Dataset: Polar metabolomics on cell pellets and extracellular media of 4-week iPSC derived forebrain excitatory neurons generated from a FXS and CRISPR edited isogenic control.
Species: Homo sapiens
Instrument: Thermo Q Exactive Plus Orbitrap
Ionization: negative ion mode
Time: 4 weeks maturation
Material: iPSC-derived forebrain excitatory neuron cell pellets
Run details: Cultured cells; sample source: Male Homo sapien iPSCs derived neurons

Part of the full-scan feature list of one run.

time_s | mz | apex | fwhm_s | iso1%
115 | 314.247 | 4.1e5 | 6 | -
115 | 760.515 | 4.1e5 | 11 | 48
115 | 333.171 | 3.6e5 | 10 | 23
115 | 121.029 | 3.2e5 | 26 | -
115 | 776.562 | 2.9e5 | 17 | -
115 | 418.777 | 2.9e5 | 9 | 40
115 | 857.520 | 2.8e5 | 10 | 61
115 | 367.359 | 2.6e5 | 10 | -
115 | 723.520 | 2.4e5 | 18 | 57
115 | 859.535 | 2.4e5 | 10 | 72
115 | 547.284 | 1.7e5 | 7 | -
116 | 369.301 | 4.2e5 | 14 | 27
117 | 279.160 | 7.2e5 | 13 | 21
117 | 766.541 | 7.2e5 | 21 | 58
117 | 764.524 | 4.7e5 | 14 | 51
117 | 307.159 | 2.4e5 | 9 | -
117 | 409.406 | 2.4e5 | 13 | -
117 | 479.375 | 2.3e5 | 13 | -
117 | 429.374 | 2.1e5 | 14 | 28
117 | 339.291 | 1.8e5 | 11 | -
117 | 239.060 | 8.5e5 | 15 | -
117 | 297.244 | 8.5e5 | 11 | 29
117 | 269.249 | 5.1e5 | 11 | -
118 | 253.217 | 7.8e5 | 16 | 18
118 | 750.546 | 7.4e5 | 27 | 45
118 | 722.515 | 6.0e5 | 18 | -
118 | 313.079 | 4.5e5 | 13 | -
118 | 279.233 | 3.4e5 | 9 | -
118 | 267.233 | 2.3e5 | 11 | -
118 | 697.292 | 1.7e5 | 12 | 24
118 | 447.135 | 1.1e6 | 10 | 21
118 | 269.132 | 8.1e5 | 11 | 15
118 | 287.106 | 3.2e5 | 7 | -
118 | 543.443 | 2.3e5 | 14 | 44
118 | 297.280 | 2.2e5 | 11 | -
120 | 248.080 | 1.2e6 | 11 | 28
120 | 239.202 | 6.1e5 | 11 | 18
120 | 313.239 | 3.8e5 | 15 | -
120 | 412.180 | 2.9e5 | 10 | 21
120 | 388.156 | 2.7e5 | 10 | 38
